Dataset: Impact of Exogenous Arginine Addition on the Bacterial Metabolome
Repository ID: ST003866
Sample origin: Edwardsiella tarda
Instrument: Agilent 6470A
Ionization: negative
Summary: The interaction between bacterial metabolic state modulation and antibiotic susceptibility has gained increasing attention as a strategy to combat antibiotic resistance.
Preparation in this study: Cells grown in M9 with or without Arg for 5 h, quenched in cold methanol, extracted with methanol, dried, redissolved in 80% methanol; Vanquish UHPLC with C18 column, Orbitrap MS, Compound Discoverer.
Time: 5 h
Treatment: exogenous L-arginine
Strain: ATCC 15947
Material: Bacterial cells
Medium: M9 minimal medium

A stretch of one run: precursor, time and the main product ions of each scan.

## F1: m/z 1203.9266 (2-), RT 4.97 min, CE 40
177.0157:17 186.0762:14 198.0399:16 214.0713:90 215.0749:8 216.0506:22 218.1350:10 221.0060:25 280.0434:77 298.0531:10 300.0723:15 300.8431:10 300.9684:11 449.1783:11 628.1948:8 646.2086:24 670.2068:10 688.2178:43 689.2204:10 887.2672:18 1103.8989:8 1109.8848:32 1110.3789:20 1110.8738:8 1194.4266:32 1194.9192:28 1195.4094:13 1203.9229:999

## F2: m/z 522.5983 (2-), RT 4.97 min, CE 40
78.9579:43 82.0286:25 100.0028:31 102.0548:149 118.0500:29 127.0499:30 128.0341:999 134.0459:26 136.0391:117 144.0290:38 146.0448:283 195.0769:31 213.0871:24 239.0668:60 247.0709:44 257.0777:62 275.0878:61 376.1159:26 394.1253:42 505.1573:120

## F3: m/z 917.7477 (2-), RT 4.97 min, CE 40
140.0106:494 161.0443:154 179.0552:107 182.0218:164 221.0662:242 242.0432:112 383.1194:300 506.1260:103 545.1732:200 668.1804:132 707.2261:113 727.2231:256 758.2421:121 767.7224:324 768.2202:114 778.2426:93 808.2495:528 808.7368:209 817.7311:693 818.2319:308 830.2328:116 858.7365:128 867.7385:999 868.2404:534 908.7458:148 909.2547:125 917.7456:727 992.2816:104

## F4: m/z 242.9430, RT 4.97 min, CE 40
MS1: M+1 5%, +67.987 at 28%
100.9510:33 118.9652:168 146.9600:818 166.8089:32 174.9552:999

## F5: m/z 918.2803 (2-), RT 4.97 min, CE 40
140.0105:595 161.0443:257 179.0549:121 182.0215:234 221.0660:367 242.0428:183 383.1190:458 545.1712:288 657.6960:123 668.1776:138 707.2275:213 727.2217:381 727.7261:133 758.2411:191 758.7383:128 767.7238:320 768.2220:188 808.2493:655 808.7453:324 817.7305:795 818.2309:495 818.7317:158 858.7359:185 867.7381:999 868.2395:639 868.7405:231 908.7392:163 909.2539:145

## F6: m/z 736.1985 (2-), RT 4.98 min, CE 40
113.0230:133 117.0179:78 128.0343:119 138.9999:119 153.0160:76 181.0108:197 195.0272:47 221.0663:73 225.0376:103 243.0475:113 303.4369:88 383.1204:105 387.0923:86 397.2520:39 405.1034:74 515.1245:39 545.1423:454 545.6448:142 567.1564:72 576.1618:197 576.6599:74 626.1683:999 626.6680:352 648.2382:41 664.2064:55 676.1819:131 676.6847:55 696.3324:46

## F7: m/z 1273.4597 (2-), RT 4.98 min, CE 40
182.0216:11 186.0760:23 198.0404:31 214.0712:188 216.0504:64 224.8521:17 258.0623:19 300.0710:56 318.0845:10 318.3551:11 318.4802:10 383.1230:10 554.4146:10 1163.8407:10 1192.4380:153 1192.9227:95 1193.4375:26 1213.4299:37 1213.8947:13 1222.8531:19 1223.3634:24 1228.4506:20 1263.8439:23 1264.4532:67 1264.9561:35 1273.4601:999 1529.9753:10 1979.4507:10

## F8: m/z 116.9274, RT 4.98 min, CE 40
59.0127:15 73.0282:18 99.9246:175 100.9249:16 116.9277:999

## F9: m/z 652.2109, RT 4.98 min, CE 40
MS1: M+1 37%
82.0286:90 102.0547:79 128.0342:999 131.0816:66 136.0389:103 146.0444:183 194.9259:56 290.1453:61 652.2089:419

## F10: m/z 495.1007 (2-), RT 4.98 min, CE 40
78.9578:765 104.6923:102 111.5435:102 124.0812:109 128.0344:153 134.0462:288 143.0455:186 208.0399:105 217.9009:999 217.9267:360 272.0896:229 276.3257:149 303.4525:162 310.7505:121 321.3195:118 371.0478:122 495.1003:608 718.1208:199

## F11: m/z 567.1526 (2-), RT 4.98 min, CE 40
78.9578:612 88.0389:26 96.9683:82 111.0187:83 127.0499:27 128.0340:107 136.0389:36 146.0452:17 150.0161:35 158.9243:225 176.9345:33 247.0713:20 272.9569:76 301.0417:60 303.4589:19 305.0168:25 323.0295:48 384.9818:47 385.1717:47 398.0944:17 402.9939:133 403.1854:29 420.0776:28 438.0887:28 445.1186:17 546.2409:52 567.1493:999 731.3093:72

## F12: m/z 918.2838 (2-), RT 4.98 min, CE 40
140.0105:485 161.0447:205 182.0211:227 217.8967:140 221.0661:326 242.0424:146 383.1188:423 545.1726:232 657.6929:158 668.1816:148 707.2272:171 727.2248:249 758.2363:158 767.7217:360 768.2265:177 808.2496:492 808.7424:276 817.7314:660 818.2307:390 818.7307:127 830.2321:152 858.7384:126 867.7376:999 868.2402:550 868.7376:179 908.7432:131 909.2574:149 992.2785:118

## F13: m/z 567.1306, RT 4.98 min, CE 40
78.9578:999 88.0390:28 96.9685:144 111.0189:118 128.0338:124 136.0392:24 150.0160:54 158.9245:336 176.9347:37 181.0969:22 207.0771:26 269.0534:24 272.9561:69 301.0407:57 305.0162:30 323.0273:74 384.9866:66 385.1714:38 402.9939:217 438.0885:54 546.2424:34

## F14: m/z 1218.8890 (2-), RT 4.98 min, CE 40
171.9689:70 184.9533:36 186.9318:18 212.9711:20 213.9788:49 214.0701:61 216.0497:24 221.5017:32 221.5261:26 225.9792:49 299.9796:34 300.0141:21 380.3879:18 461.0863:32 494.0890:18 503.0948:31 660.1372:25 677.1357:21 678.1421:23 720.1517:26 919.1939:24 1146.9746:18 1209.8987:28 1210.3584:35 1210.8676:22 1211.3757:32 1218.8798:999 2242.6313:20

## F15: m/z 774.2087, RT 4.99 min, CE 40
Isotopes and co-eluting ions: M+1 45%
69.9559:720 89.8926:669 128.0338:906 694.3647:999

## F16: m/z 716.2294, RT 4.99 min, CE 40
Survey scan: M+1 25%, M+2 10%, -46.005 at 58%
51.9187:141 128.0339:999 146.0438:216 224.8562:270 546.3812:144 553.7332:155 716.2321:347

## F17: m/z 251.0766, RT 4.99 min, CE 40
87.0234:735 113.0235:999 147.0064:776

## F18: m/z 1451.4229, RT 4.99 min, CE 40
101.0232:257 113.0232:407 131.0342:209 143.0346:121 159.0284:56 161.0442:256 179.0559:170 221.0657:589 263.0771:96 363.7898:57 365.1118:75 383.1197:999 545.1709:276 697.7589:53 707.2371:75 1251.3954:212 1351.4059:630 1451.4218:565

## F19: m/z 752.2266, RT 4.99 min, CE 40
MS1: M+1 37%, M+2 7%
96.9043:47 100.0388:65 111.9857:55 128.0340:851 146.0449:114 150.0154:58 168.0267:829 217.7526:171 217.7792:558 235.0697:69 253.0799:74 278.1044:66 279.0610:81 286.0453:53 297.0703:563 322.0916:124 367.1519:74 412.8254:55 433.1241:236 480.5023:59 623.1872:107 720.2864:61 752.2272:999

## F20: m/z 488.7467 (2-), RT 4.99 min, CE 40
75.5674:142 78.9576:252 88.0391:285 96.0072:229 109.0156:237 124.0390:188 168.0289:531 218.0529:999 218.0802:571 243.1465:200 306.1852:329 341.2182:140 351.9920:151 419.1767:141 464.7357:920 473.7413:291 488.7480:415 595.9937:153 745.1376:138 910.7778:153

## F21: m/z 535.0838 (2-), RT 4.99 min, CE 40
77.1504:61 78.9578:999 96.9681:99 111.9360:68 128.0338:124 134.0453:145 143.0451:78 158.9238:151 198.8222:60 212.1790:59 271.1267:67 272.9547:84 371.0526:69 408.0133:107 411.3729:64 484.2503:72 535.0831:256 991.2035:83

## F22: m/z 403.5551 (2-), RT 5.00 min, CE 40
63.0080:97 78.9578:907 100.1402:91 134.0450:264 143.1005:106 218.1924:999 267.2322:606 303.4534:117 382.5500:148 415.6681:102 756.7095:116 779.4985:107

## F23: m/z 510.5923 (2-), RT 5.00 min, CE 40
78.9577:943 100.0027:518 111.0187:583 118.0500:458 133.3779:354 180.1678:338 187.4019:299 190.4933:366 217.9691:282 218.1748:999 218.2229:559 224.8424:491 224.8642:477 878.3215:484

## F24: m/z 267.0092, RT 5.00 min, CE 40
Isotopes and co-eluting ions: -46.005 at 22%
62.9881:281 67.0217:332 99.0043:374 119.0103:999 142.9942:437 163.0009:616 267.0118:781

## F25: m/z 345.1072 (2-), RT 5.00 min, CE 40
60.5457:144 93.0129:163 128.0344:295 133.3566:168 145.7616:177 191.3929:159 218.1123:999 218.1396:720 230.6546:147 303.4513:196 309.1155:341 568.7650:179

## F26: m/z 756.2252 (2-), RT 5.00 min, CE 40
113.0231:256 143.0341:107 161.0445:178 179.0555:130 219.0498:77 221.0653:276 263.0769:73 383.1198:366 463.1400:91 484.1448:69 535.1608:151 544.1640:240 545.1715:276 565.1694:490 565.6713:180 596.1880:289 596.6911:101 616.1888:122 625.1953:94 646.1967:999 646.6953:310 647.2028:59 675.1949:67 696.2106:122 707.2287:141 747.2206:104 756.2257:481 869.2841:94

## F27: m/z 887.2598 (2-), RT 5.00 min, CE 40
131.0337:107 143.0340:75 161.0448:209 179.0551:125 221.0664:331 263.0780:96 323.0988:76 383.1187:499 544.1641:124 545.1733:252 565.1710:109 616.1863:101 625.1929:134 646.1964:534 646.6980:104 677.2169:136 697.2155:183 706.2144:73 707.2241:229 727.2229:999 727.7288:303 777.2274:203 828.2495:240 837.2520:995 837.7521:390 869.2846:190 878.2598:101 887.2577:680

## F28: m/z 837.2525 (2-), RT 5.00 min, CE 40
117.0182:70 122.2976:61 157.7734:73 161.0444:171 216.4570:75 219.0511:75 221.0663:317 303.4331:147 303.4702:74 383.1193:349 544.1630:110 545.1751:236 555.9384:74 565.1705:127 598.0842:81 616.1831:94 625.1940:134 646.1982:490 646.6910:142 677.2159:349 677.7204:71 707.2281:128 727.2201:999 727.7204:320 777.2400:114 777.7302:78 837.2515:471 914.7794:79

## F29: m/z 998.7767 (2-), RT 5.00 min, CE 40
140.0107:519 161.0450:129 182.0218:207 218.2832:371 218.3100:124 221.0647:249 242.0437:138 383.1211:251 545.1739:203 707.2283:112 738.7211:84 808.2493:112 830.2207:81 848.7484:384 849.2633:153 889.2761:194 889.7607:179 898.7556:772 899.2547:360 939.7609:185 940.2672:85 948.7667:999 949.2640:561 949.7682:186 989.7646:221 990.2872:154 992.2858:93 998.7722:517

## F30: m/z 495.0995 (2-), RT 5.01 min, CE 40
78.9579:999 93.6733:145 128.0341:170 129.1246:161 187.3178:176 274.6805:196 303.4522:282 339.0833:165 495.1002:314 693.9115:267 718.1102:227 751.6017:173
